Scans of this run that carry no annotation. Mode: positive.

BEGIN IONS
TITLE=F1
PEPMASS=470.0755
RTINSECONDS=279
288.9952 999
136.0835 688
165.0576 413
182.0922 413
110.0791 275
163.9724 275
345.0594 275
429.0399 275
78.9874 138
119.0624 138
123.0501 138
138.0596 138
150.9516 138
156.0778 138
172.9756 138
236.0138 138
245.1116 138
267.1071 138
272.1006 138
274.7870 138
284.0993 138
306.9869 138
END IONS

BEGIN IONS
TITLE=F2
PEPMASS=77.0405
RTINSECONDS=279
45.6030 999
49.9827 999
50.6896 999
51.0243 999
62.1615 999
41.0064 856
53.9100 856
58.8398 856
59.4244 856
60.3641 856
60.5762 856
61.0694 856
61.1759 856
62.2945 856
63.1448 856
64.2429 856
66.6370 856
70.1891 856
70.5168 856
71.0240 856
72.6930 856
73.4426 856
END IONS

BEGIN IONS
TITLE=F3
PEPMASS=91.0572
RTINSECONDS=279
65.0395 999
91.0584 284
51.0233 247
41.0397 126
63.0243 126
62.0142 50
50.0184 25
61.0046 25
41.9486 22
46.9192 22
48.9045 22
51.9967 22
54.0122 22
54.8937 22
55.9094 22
56.9376 22
64.0403 22
67.0403 22
71.0417 22
75.0130 22
75.9189 22
76.1027 22
END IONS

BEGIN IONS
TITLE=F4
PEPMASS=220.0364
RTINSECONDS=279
131.0551 999
85.0523 749
206.0160 749
56.9662 500
84.0469 500
102.9768 500
124.0780 500
130.0659 500
132.9993 500
157.0853 500
174.0288 500
177.1406 500
65.0451 250
70.0338 250
76.9386 250
83.0732 250
86.0324 250
98.9776 250
124.9373 250
132.0690 250
136.1179 250
144.9771 250
END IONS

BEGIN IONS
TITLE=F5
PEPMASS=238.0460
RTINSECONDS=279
56.9652 999
156.0391 440
83.9787 257
126.0188 257
72.9568 206
108.0156 206
110.0289 206
96.9980 154
40.9722 103
84.9655 103
94.0000 103
128.0399 103
138.0298 103
164.0137 103
195.0336 103
68.9629 51
81.9409 51
109.0493 51
109.8933 51
111.0173 51
112.9850 51
129.0581 51
END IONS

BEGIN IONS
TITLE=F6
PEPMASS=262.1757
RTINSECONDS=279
85.0303 999
103.0424 100
101.0633 62
55.0573 42
60.0839 26
83.0527 24
END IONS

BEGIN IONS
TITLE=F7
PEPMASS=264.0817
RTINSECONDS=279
82.9976 999
85.0316 999
103.0438 999
67.9826 749
87.0338 749
203.0614 749
101.0605 500
111.0099 500
218.0746 500
264.0814 500
45.0467 250
55.0531 250
56.0514 250
60.0828 250
72.0820 250
84.0457 250
119.0531 250
120.1351 250
132.0077 250
133.0642 250
136.0769 250
160.0175 250
END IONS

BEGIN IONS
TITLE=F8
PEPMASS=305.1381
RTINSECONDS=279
150.0602 999
270.0966 634
112.0890 565
110.0731 563
226.1063 339
214.1061 329
232.1177 317
243.1331 312
244.1180 291
124.0780 266
199.0937 248
156.0829 238
95.0630 188
305.1378 146
200.0864 144
83.0642 137
261.1435 136
152.0760 133
242.0999 114
288.1118 98
203.1115 98
259.1284 83
END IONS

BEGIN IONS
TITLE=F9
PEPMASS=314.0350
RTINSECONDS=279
156.0373 999
150.0585 417
270.0988 402
273.1237 383
112.0905 348
226.1063 257
214.1102 216
243.1353 168
199.0917 162
244.1136 147
261.1458 146
232.1198 142
110.0716 140
242.1064 134
174.0510 123
124.0827 122
214.9583 122
288.1046 113
56.9641 92
126.0251 92
203.1115 92
259.1284 92
END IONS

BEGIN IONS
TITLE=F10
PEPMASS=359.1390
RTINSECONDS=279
240.1097 999
156.0356 296
98.9748 222
168.0064 222
223.0839 222
299.1019 222
230.0732 148
239.1112 148
251.0748 148
253.0920 148
273.1284 148
291.1325 148
296.1101 148
318.0571 148
341.1233 148
342.1104 148
41.9714 74
72.9628 74
96.9994 74
138.0282 74
139.9966 74
150.9429 74
END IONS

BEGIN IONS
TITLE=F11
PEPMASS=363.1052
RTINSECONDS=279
363.1011 999
136.0835 285
165.0593 285
345.0958 214
123.0500 143
156.0092 143
234.0380 143
235.0625 143
41.9413 71
58.0715 71
65.9756 71
72.0748 71
86.1002 71
88.8922 71
102.9725 71
116.0757 71
118.0875 71
122.0714 71
143.1217 71
147.0200 71
164.0677 71
168.0027 71
END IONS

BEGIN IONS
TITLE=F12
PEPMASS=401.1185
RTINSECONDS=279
220.0382 999
169.1029 702
141.1046 247
70.0679 191
86.1028 153
185.1333 153
202.0274 153
233.1638 153
147.9894 114
401.1185 114
118.0890 76
131.0535 76
136.0818 76
157.1382 76
165.0557 76
174.0307 76
184.0602 76
212.0505 76
219.1115 76
272.1630 76
282.1908 76
288.2144 76
END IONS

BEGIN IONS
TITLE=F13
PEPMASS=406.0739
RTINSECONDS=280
224.9919 999
150.9498 719
332.0350 656
206.9793 392
287.0060 226
192.9627 170
374.0551 121
118.9198 73
136.9324 73
277.0513 73
318.0195 73
388.0650 73
56.9652 49
168.9659 49
220.0361 49
243.0060 49
272.9960 49
305.0201 49
361.0554 49
160.0336 24
169.0975 24
169.9886 24
END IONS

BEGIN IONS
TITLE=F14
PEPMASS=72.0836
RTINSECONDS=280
42.0360 999
57.0596 737
56.0524 608
55.0563 131
53.0396 37
72.0832 37
44.0515 23
END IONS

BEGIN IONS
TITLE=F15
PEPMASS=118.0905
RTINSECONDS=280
55.0563 999
72.0832 739
57.0596 215
56.0503 50
42.0351 28
59.0513 22
END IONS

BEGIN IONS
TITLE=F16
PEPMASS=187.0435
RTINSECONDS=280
113.0029 999
94.9918 444
72.0832 384
55.0552 297
57.0596 112
56.0503 37
END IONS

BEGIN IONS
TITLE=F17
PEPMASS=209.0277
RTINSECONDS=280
113.0029 999
94.9904 309
121.9969 309
140.0116 309
56.9673 185
54.0411 62
56.0429 62
80.9782 62
84.0457 62
96.1280 62
107.0654 62
110.0628 62
115.0423 62
116.8492 62
173.0365 62
176.8395 62
181.9651 62
193.1618 62
194.1926 62
131.0503 53
131.9802 53
132.1433 53
END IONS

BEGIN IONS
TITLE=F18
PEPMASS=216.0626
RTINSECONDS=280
98.9762 999
54.9875 150
56.9652 117
71.9544 44
72.0808 44
83.9787 44
96.9994 44
108.0142 44
121.9984 44
126.0267 44
139.0123 44
156.0320 44
48.0153 22
55.9735 22
70.0655 22
110.0333 22
117.0483 22
128.0447 22
138.0315 22
140.0066 22
162.8405 22
195.1436 22
END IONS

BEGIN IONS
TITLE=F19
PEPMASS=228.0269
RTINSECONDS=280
110.0746 999
121.9953 585
98.9776 524
140.0050 320
56.9652 187
95.0630 100
83.0642 80
168.0064 80
96.0164 60
156.0777 60
54.9864 40
93.0473 40
111.0588 40
158.0185 40
END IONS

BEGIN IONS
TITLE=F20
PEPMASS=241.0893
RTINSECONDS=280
98.9790 999
123.0563 50
154.0738 37
54.9843 27
151.0552 27
83.0002 22
169.0627 22
END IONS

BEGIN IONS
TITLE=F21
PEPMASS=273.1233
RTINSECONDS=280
156.0356 999
98.9790 945
56.9662 266
138.0265 266
167.0387 266
97.0008 199
139.0123 199
192.0560 199
72.0844 133
83.9787 133
84.9629 133
94.0000 133
102.9754 133
126.0267 133
144.0075 133
168.0045 133
171.9899 133
174.0492 133
70.0679 66
72.9652 66
75.0264 66
82.0669 66
END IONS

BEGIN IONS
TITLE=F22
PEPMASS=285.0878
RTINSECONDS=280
140.0050 999
167.9991 979
121.9938 849
156.0391 377
239.0808 195
56.9662 146
126.0236 93
72.9616 56
186.0121 56
257.0918 56
83.9761 42
138.0282 42
150.9585 42
221.0713 42
67.9803 28
72.0808 28
94.0014 28
96.0150 28
96.9994 28
108.0142 28
110.0333 28
158.0220 28
END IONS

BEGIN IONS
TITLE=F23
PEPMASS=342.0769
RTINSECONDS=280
150.9533 999
168.0009 314
140.0099 204
206.9753 204
224.9897 204
121.9969 123
156.0338 123
192.9607 123
72.0820 82
84.0469 82
167.0387 82
171.9973 82
184.0488 82
186.0159 82
213.0586 82
239.0873 82
240.9925 82
255.0296 82
50.0353 41
56.9694 41
97.0298 41
98.9818 41
END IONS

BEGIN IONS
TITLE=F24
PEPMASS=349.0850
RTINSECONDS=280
220.0382 999
147.9877 231
168.0027 150
202.0254 138
176.0424 125
206.0220 113
349.0860 68
56.9652 61
132.9993 56
172.0120 45
174.0307 45
192.0345 45
238.0562 45
140.0116 33
163.0146 33
191.0329 33
304.0635 33
331.0779 33
67.9826 22
102.9725 22
147.0234 22
150.9602 22
END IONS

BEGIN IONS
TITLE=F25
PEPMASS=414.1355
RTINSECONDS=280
285.0902 999
168.0045 259
239.0808 127
303.0963 65
140.0050 60
297.0516 48
220.0298 47
224.9961 37
257.0873 37
156.0408 29
186.0178 22
END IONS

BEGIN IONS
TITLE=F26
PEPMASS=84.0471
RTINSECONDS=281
41.0406 999
42.0342 999
84.0494 999
43.0184 666
56.0534 666
54.0359 333
44.0132 285
46.0635 285
47.0598 285
50.0214 285
53.0415 285
56.9386 285
59.0091 285
59.9880 285
60.9211 285
69.0609 285
70.0807 285
71.9066 285
73.1081 285
75.0775 285
79.0884 285
79.9695 285
END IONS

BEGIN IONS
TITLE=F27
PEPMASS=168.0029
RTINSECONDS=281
84.0469 999
56.0513 321
45.0372 214
70.0666 214
77.0397 214
93.0702 214
94.0680 214
103.0566 214
120.0919 214
122.0884 214
56.9641 107
67.0495 107
79.0447 107
81.0325 107
84.9939 107
85.9788 107
89.0592 107
95.0767 107
104.0605 107
105.0694 107
114.0120 107
121.0795 107
END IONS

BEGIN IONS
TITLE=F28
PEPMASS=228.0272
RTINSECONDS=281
110.0745 999
98.9775 139
121.9952 111
84.0456 100
130.0513 81
95.0630 75
156.0793 73
140.0065 65
93.0472 53
83.0628 48
111.0601 45
182.0957 45
56.9672 33
56.0524 25
END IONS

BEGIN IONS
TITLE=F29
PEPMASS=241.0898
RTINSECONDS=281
98.9775 999
110.0759 43
123.0546 35
154.0737 31
72.0831 30
END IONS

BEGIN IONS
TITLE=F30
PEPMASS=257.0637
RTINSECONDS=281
98.9789 999
156.0389 130
84.9602 43
86.0962 43
56.9651 32
72.9592 32
126.0282 32
54.9874 21
71.9531 21
72.0867 21
96.9979 21
110.0361 21
128.0414 21
138.0264 21
174.0471 21
216.0659 21
END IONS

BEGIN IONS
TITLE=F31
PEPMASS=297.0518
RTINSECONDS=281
140.0048 999
167.9971 910
98.9761 673
121.9968 394
57.0702 295
156.0371 295
56.9651 197
205.0326 197
251.0412 197
47.9081 98
78.9747 98
83.9747 98
116.9949 98
121.1043 98
123.0468 98
126.9290 98
142.1531 98
157.0447 98
186.0042 98
196.1419 98
210.0454 98
214.9663 98
END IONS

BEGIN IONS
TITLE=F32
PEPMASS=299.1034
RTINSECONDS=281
191.0735 999
140.0032 935
168.0025 569
98.9803 427
136.0849 427
154.9401 427
156.0371 427
56.9662 284
72.0807 284
86.0988 284
121.9999 284
165.0501 284
167.0603 284
209.0831 284
253.1051 284
72.9616 142
108.0170 142
118.0904 142
123.0561 142
147.0505 142
169.9921 142
175.0163 142
END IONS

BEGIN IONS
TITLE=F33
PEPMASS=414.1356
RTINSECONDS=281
285.0875 999
168.0025 492
239.0827 122
257.0848 91
297.0489 91
303.0960 91
329.0885 91
56.9662 61
121.9952 61
140.0098 61
221.0669 61
251.0456 61
72.0819 30
86.1001 30
119.9379 30
120.8786 30
123.1201 30
136.0358 30
150.9514 30
156.0406 30
163.9740 30
191.0715 30
END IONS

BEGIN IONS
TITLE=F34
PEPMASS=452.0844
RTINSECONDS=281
452.0811 999
335.0041 205
285.0875 147
323.0261 147
257.0848 73
291.0579 73
305.0590 73
323.1397 73
62.0440 37
72.0843 37
88.9054 37
121.9952 37
125.8878 37
155.0748 37
156.0424 37
160.0334 37
160.9449 37
163.1382 37
168.0044 37
184.9611 37
205.0728 37
239.0849 37
END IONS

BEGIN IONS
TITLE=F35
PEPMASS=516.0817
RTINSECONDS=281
516.0831 999
387.0299 309
452.0811 123
66.0932 62
72.0867 62
95.9956 62
107.0886 62
112.0904 62
147.0539 62
201.9373 62
251.8501 62
256.9789 62
258.0298 62
281.9734 62
303.0055 62
308.3496 62
323.1195 62
325.0727 62
326.9835 62
334.9913 62
339.0806 62
341.0451 62
END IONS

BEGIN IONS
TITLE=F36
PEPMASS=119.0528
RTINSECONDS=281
56.0597 999
73.0865 631
55.0572 318
72.0831 231
58.0640 228
57.0574 117
54.0442 56
65.0394 53
40.0277 39
91.0557 31
42.0360 23
53.0385 23
59.0534 23
60.0566 23
END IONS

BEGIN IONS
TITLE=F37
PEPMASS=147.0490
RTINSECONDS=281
84.0804 999
91.0543 407
119.0530 289
65.0383 212
56.0524 203
64.9284 122
73.0877 122
41.0388 81
55.0593 81
72.0783 81
102.9296 81
129.0516 81
45.0353 41
54.0421 41
57.0564 41
58.0672 41
67.0598 41
69.0329 41
77.0360 41
82.0681 41
86.0623 41
87.9051 41
END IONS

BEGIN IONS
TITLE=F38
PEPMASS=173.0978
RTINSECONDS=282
86.0975 999
112.9251 999
44.0505 749
70.0678 500
110.9461 500
47.0425 250
55.0583 250
84.0829 250
85.0457 250
91.0543 250
102.0021 250
103.0580 250
136.9273 250
147.0658 250
41.0109 214
41.9813 214
42.9880 214
52.9024 214
58.9379 214
59.9586 214
62.0285 214
63.9469 214
END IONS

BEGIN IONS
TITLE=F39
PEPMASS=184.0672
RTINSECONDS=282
83.0001 999
101.0124 528
111.0068 488
91.0570 385
121.0594 298
86.1014 190
93.0661 190
125.0534 190
84.0456 152
92.0602 152
119.0515 152
82.0681 114
97.0588 114
136.0817 114
138.0891 114
43.0166 76
56.0524 76
57.9815 76
77.0421 76
84.9978 76
95.0506 76
98.9859 76
END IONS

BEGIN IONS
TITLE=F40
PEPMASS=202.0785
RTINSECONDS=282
156.0424 999
119.0745 678
118.0691 409
91.0557 202
82.9975 161
84.0481 121
100.9813 121
111.0053 121
65.0383 81
77.0360 81
102.9738 81
154.0475 81
45.9891 40
56.9683 40
58.0661 40
67.0483 40
71.0760 40
72.0831 40
84.9952 40
92.0588 40
93.0458 40
97.0602 40
END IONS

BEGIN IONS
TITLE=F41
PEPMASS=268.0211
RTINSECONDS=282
124.0090 999
142.0208 102
112.0100 84
156.0055 50
59.0523 33
82.9809 33
94.9438 33
96.9965 33
136.0669 33
137.9884 33
223.9935 33
250.9944 33
END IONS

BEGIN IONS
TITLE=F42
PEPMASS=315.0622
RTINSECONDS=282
124.0121 999
156.0354 900
168.0025 720
98.9775 540
274.1207 540
140.0098 360
174.0453 360
214.9725 360
256.9789 360
292.1306 360
56.9672 180
72.0831 180
93.1109 180
112.0100 180
121.9952 180
126.0329 180
137.0720 180
139.0122 180
150.1117 180
157.0412 180
165.8871 180
170.0581 180
END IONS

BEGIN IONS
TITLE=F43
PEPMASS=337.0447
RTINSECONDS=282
220.0359 999
189.9852 574
202.0232 260
130.0529 208
147.9910 208
185.0681 208
56.9662 156
182.0844 156
238.0494 156
64.9624 104
84.0481 104
85.0496 104
98.9747 104
118.0889 104
120.0657 104
131.0582 104
132.9992 104
139.0735 104
154.0981 104
156.0389 104
159.9943 104
163.0233 104
END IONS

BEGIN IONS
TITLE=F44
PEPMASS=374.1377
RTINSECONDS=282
204.0417 999
196.0396 749
131.0598 500
147.9893 500
195.0491 500
213.0686 500
214.9622 500
220.0463 500
226.9945 500
257.1434 500
273.1234 500
287.0866 500
314.0468 500
333.1111 500
83.9322 250
115.0422 250
124.0011 250
137.0276 250
140.0115 250
147.0113 250
154.0213 250
168.0080 250
END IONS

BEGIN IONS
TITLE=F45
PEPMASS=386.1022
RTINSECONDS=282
257.1411 999
204.0457 666
216.0597 666
285.0828 666
296.0566 666
118.0904 333
146.9857 333
195.0217 333
196.0435 333
199.8954 333
211.1304 333
213.0276 333
221.0251 333
222.0543 333
236.7697 333
237.9887 333
266.1061 333
269.1063 333
304.1147 333
304.3696 333
324.0498 333
328.0619 333
END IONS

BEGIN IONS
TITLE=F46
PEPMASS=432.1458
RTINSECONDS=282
273.0840 999
156.0038 567
263.0749 567
229.0891 378
241.0970 378
372.0515 378
386.1401 378
50.9269 189
72.0807 189
89.0605 189
118.0843 189
119.0913 189
123.0468 189
126.8261 189
132.1044 189
133.0673 189
136.0768 189
186.0924 189
192.0265 189
201.1193 189
213.0604 189
219.0384 189
END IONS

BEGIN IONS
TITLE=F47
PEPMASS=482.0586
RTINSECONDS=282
353.0169 999
271.1297 666
323.0033 666
344.0858 666
57.0182 333
61.0397 333
70.0302 333
155.9985 333
177.0674 333
214.8076 333
240.1116 333
250.0557 333
253.0671 333
257.0780 333
270.0501 333
273.0840 333
291.1130 333
301.0833 333
303.0104 333
321.1042 333
324.3560 333
329.1166 333
END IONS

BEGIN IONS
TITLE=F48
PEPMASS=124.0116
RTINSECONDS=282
42.0360 999
83.0014 163
111.0084 102
78.0446 41
54.9906 20
56.9705 20
77.0446 20
81.0578 20
96.0576 20
101.0096 20
120.0981 20
END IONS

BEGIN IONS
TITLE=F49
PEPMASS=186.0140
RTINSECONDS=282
84.9966 999
113.0029 999
84.0005 400
42.0369 200
56.9694 200
58.0629 200
65.0757 200
79.0522 200
98.0583 200
98.9775 200
102.9825 200
122.1009 200
124.1452 200
174.7859 200
125.0771 171
126.0235 171
132.1691 171
133.1046 171
138.1635 171
138.8168 171
139.0968 171
140.0897 171
END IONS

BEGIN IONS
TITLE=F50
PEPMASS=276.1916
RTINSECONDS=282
85.0289 999
98.9761 337
115.0785 310
97.0658 190
69.0726 146
73.0637 87
60.0827 70
156.0390 70
216.0599 52
276.1887 52
41.0406 35
86.0962 35
103.0481 35
143.1217 35
144.1069 35
199.1015 35
234.1927 35
END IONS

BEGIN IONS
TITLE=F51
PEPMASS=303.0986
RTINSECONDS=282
156.0004 999
124.0106 368
112.0071 336
147.9894 156
229.0892 156
85.0251 104
86.0949 104
98.9803 104
110.0716 104
172.9403 104
195.9905 104
200.0068 104
211.0754 104
221.0399 104
241.0949 104
56.9683 52
67.9802 52
69.0715 52
83.9761 52
93.9999 52
96.9924 52
98.0750 52
END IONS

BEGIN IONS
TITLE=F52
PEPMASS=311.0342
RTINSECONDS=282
172.0690 999
122.0744 528
163.9723 423
190.0725 317
98.9775 211
120.0811 211
155.9969 211
170.0673 211
171.0750 211
180.0723 211
181.9878 211
286.2825 211
56.9662 106
63.9031 106
67.0472 106
81.0452 106
89.0420 106
103.1137 106
123.0734 106
124.0795 106
140.9977 106
142.0527 106
END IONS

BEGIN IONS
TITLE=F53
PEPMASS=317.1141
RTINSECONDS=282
98.9747 999
156.0004 904
147.0847 723
112.0071 542
124.0122 542
196.0358 542
200.0784 542
216.0599 542
257.1413 542
72.0832 362
119.0883 362
138.0331 362
154.0720 362
169.0901 362
181.0846 362
188.0724 362
255.1058 362
256.9700 362
56.9651 181
82.9822 181
84.9966 181
97.9915 181
END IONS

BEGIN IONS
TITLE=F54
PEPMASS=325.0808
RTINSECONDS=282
144.0715 999
198.9866 495
196.0279 371
251.0770 371
277.0605 371
74.0267 248
98.0625 248
117.0786 248
166.0556 248
205.0427 248
208.0765 248
243.0037 248
295.0686 248
52.9423 124
56.0492 124
59.0340 124
67.0219 124
72.0843 124
89.0672 124
122.0729 124
143.8472 124
148.1364 124
END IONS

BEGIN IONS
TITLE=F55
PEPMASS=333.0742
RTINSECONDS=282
156.0004 999
124.0106 282
273.0493 282
98.9761 212
112.0116 212
216.0640 212
284.9904 212
142.0192 141
144.0664 141
167.9990 141
174.0547 141
188.0300 141
209.0690 141
241.0491 141
303.0081 141
56.9651 71
71.9520 71
72.0784 71
92.1115 71
96.9993 71
98.0611 71
104.1108 71
END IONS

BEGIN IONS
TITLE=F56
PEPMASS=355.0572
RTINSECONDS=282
214.9582 999
314.0270 858
295.0372 581
177.9832 465
277.0137 349
156.0021 232
172.9458 232
256.0472 232
55.9293 116
58.0661 116
98.9706 116
121.9673 116
124.0122 116
132.1013 116
163.1670 116
164.0245 116
172.0193 116
191.9799 116
195.9886 116
196.9203 116
208.0056 116
211.1407 116
END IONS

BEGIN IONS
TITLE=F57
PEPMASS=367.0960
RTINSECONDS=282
220.0318 999
155.9986 676
337.0859 648
112.0116 351
176.1505 351
244.1640 351
265.9665 351
305.0837 351
83.9773 234
124.0106 234
214.9582 234
278.0204 234
293.1044 234
56.9609 117
67.9814 117
81.0705 117
110.0745 117
117.0756 117
132.9409 117
142.0175 117
147.0011 117
147.9894 117
END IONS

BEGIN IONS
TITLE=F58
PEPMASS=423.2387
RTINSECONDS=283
423.2372 999
275.9972 599
171.0934 400
295.3390 400
337.0834 400
361.2342 400
60.0533 200
70.0667 200
142.1850 200
156.0056 200
173.9935 200
209.1035 200
242.9906 200
275.1200 200
280.9408 200
282.0561 200
294.0025 200
301.0591 200
301.7788 200
302.7733 200
303.3189 200
316.0300 200
END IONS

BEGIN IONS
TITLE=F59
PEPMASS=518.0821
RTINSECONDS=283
401.1154 999
337.1195 666
423.2256 666
458.0563 666
458.2368 666
518.0871 666
99.0936 333
147.1920 333
154.0703 333
163.1814 333
179.0272 333
280.0440 333
281.0209 333
341.0531 333
353.0171 333
359.0525 333
371.0196 333
381.3062 333
456.0343 333
488.0661 333
337.8346 285
339.0886 285
END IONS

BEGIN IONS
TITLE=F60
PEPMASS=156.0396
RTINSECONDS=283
110.0745 999
83.0629 589
56.9651 290
82.0554 290
93.0526 232
81.0490 174
56.0513 116
95.0644 116
119.0776 116
43.0019 58
55.0458 58
66.0418 58
67.9849 58
72.0915 58
72.9364 58
142.9553 58
44.0673 50
47.9198 50
51.0273 50
52.9781 50
55.9388 50
62.8860 50
END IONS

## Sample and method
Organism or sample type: Homo sapiens
Mass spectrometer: ABI Sciex 6600 TripleTOF
Study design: Untargeted metabolomics of MCF-7 breast cancer cells comparing control cells with YEATS4 knockdown cells. The study tests how this histone crotonylation reader affects fatty acid metabolism. Pooled QC samples were also run.
Material: breast cancer cells
Genotype: wild type
Strain: MCF-7
Run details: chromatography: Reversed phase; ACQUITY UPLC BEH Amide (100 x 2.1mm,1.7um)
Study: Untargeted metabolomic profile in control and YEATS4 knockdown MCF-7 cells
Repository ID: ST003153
